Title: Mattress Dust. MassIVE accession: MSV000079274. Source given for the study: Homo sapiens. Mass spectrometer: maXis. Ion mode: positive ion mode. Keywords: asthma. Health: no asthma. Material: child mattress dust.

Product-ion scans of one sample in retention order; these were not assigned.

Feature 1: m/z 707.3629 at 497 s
707.3618:100 607.4383:4 606.4236:2 588.4151:2 587.4130:3

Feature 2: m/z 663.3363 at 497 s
663.3364:100 563.4141:3 543.3843:6 133.0880:3

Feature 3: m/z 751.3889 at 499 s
751.3881:100 651.4570:4 650.4520:4 649.4644:2 631.4434:2

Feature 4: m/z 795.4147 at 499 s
795.4125:100 694.4750:10 693.4765:4

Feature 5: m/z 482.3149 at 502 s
482.3135:11 350.2959:7 284.2668:18 283.2633:100 244.0817:6 228.2034:5 227.2025:7

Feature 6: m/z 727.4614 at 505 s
727.4618:100 649.4562:4

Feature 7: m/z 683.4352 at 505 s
683.4329:100 605.4218:3

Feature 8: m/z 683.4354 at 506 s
683.4337:100

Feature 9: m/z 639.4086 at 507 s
639.4082:100 375.1909:2

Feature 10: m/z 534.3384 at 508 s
534.3375:100 531.8302:3 377.2155:4 334.1866:3 333.1815:3 188.0995:3 177.1158:4 144.0746:7 133.0850:6

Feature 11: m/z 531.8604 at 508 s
378.2126:27 377.2163:30 333.1855:58 289.1589:36 177.1113:26 166.0879:35 144.0773:31 133.0862:100

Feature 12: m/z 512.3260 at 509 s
512.3256:100 509.8230:3 509.3242:8 377.2140:5 333.1875:5 309.2756:3 221.1384:5 177.1128:4 166.0891:4 144.0776:7 133.0856:9
